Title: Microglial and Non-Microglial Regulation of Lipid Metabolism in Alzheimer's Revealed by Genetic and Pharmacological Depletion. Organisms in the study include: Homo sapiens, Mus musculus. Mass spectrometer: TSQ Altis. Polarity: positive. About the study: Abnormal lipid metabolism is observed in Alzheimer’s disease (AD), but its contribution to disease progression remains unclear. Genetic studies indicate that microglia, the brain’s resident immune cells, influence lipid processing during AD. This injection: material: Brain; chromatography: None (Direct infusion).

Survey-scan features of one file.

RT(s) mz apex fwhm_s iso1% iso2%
3 971.1 4.3e5 5 - -
3 931.6 3.2e5 4 - -
4 980.2 3.6e5 11 - -
4 911.9 3.5e5 4 - -
4 656.5 4.4e5 24 - -
5 654.7 2.8e5 6 - -
5 887.7 3.6e5 3 - -
5 720.0 3.0e5 5 - -
5 505.7 2.8e5 4 - -
5 964.0 2.7e5 5 - -
5 930.0 2.0e5 2 - -
5 581.1 1.9e5 2 - -
6 813.2 3.5e5 5 - -
6 729.2 3.2e5 4 - -
6 976.6 2.8e5 3 - -
7 876.1 3.9e5 5 - -
7 845.6 3.8e5 4 - -
7 609.4 3.3e5 11 - -
7 553.9 3.2e5 4 - -
7 952.0 2.5e5 7 - -
7 941.8 2.2e5 4 - -
7 582.5 3.9e5 11 - -
8 577.6 4.2e5 9 - -
8 507.7 3.1e5 4 - -
8 608.9 3.1e5 4 - -
8 932.0 2.2e5 4 - -
8 944.3 3.6e5 6 - -
8 906.6 2.7e5 5 - -
8 891.7 2.3e5 4 - -
9 719.4 4.4e5 25 - -
9 578.7 4.1e5 17 - -
9 748.3 3.7e5 4 - -
9 828.8 3.2e5 6 - -
9 710.8 2.7e5 5 - -
9 752.9 2.4e5 10 - -
9 926.7 2.4e5 10 - -
9 720.8 2.2e5 3 - -
9 899.8 4.0e5 6 - -
9 981.7 3.7e5 3 - -
9 847.0 3.5e5 8 - -
9 521.8 2.3e5 4 - -
10 968.4 3.7e5 13 94 -
10 978.6 3.5e5 3 - -
10 996.8 3.3e5 11 - -
10 991.6 3.1e5 4 - -
10 964.0 2.6e5 5 - -
10 773.1 2.4e5 2 - -
10 641.8 4.4e5 6 - -
10 914.2 4.1e5 7 - -
10 564.9 3.7e5 7 - -
10 999.0 3.4e5 5 - -
10 962.2 3.4e5 3 - -
10 599.9 3.3e5 4 - -
10 895.6 3.2e5 5 - -
10 565.8 2.6e5 5 - -
11 898.4 3.6e5 20 - -
11 990.3 3.5e5 12 - -
11 729.1 3.4e5 5 - -
11 508.1 3.0e5 3 - -
11 861.7 3.0e5 17 - -
11 985.8 2.8e5 11 - -
11 621.0 2.7e5 4 - -
11 942.2 2.5e5 4 - -
11 594.6 4.3e5 3 - -
11 628.3 4.0e5 7 - -
11 665.4 3.5e5 16 - -
11 664.2 3.1e5 5 - -
11 625.1 2.9e5 7 - -
11 959.7 2.5e5 7 - -
12 865.2 3.7e5 11 - -
12 644.2 3.5e5 7 - -
12 953.0 3.3e5 8 84 -
12 959.3 3.3e5 10 - -
12 551.9 3.2e5 8 - -
12 581.1 2.9e5 8 - -
12 903.8 2.7e5 6 - -
12 984.6 3.8e5 11 - -
12 646.0 3.4e5 3 - -
12 896.8 3.1e5 2 - -
12 880.0 3.0e5 6 - -
12 943.0 2.6e5 5 - -
13 644.6 4.1e5 21 - -
13 504.6 3.8e5 8 - -
13 903.3 3.4e5 10 - -
13 912.1 3.1e5 6 - -
13 992.2 2.8e5 9 - -
13 650.5 3.7e5 34 - -
13 975.0 2.9e5 4 - -
14 868.9 4.0e5 6 - -
14 588.0 3.8e5 8 - -
14 840.8 3.7e5 11 - -
14 542.6 3.5e5 4 - -
14 712.7 3.4e5 3 - -
14 883.2 2.8e5 14 - -
14 989.5 4.0e5 20 - -
14 894.7 3.9e5 7 - -
14 891.6 3.8e5 10 - -
14 937.6 3.7e5 12 57 -
14 909.1 2.6e5 3 - -
14 523.9 2.5e5 6 - -
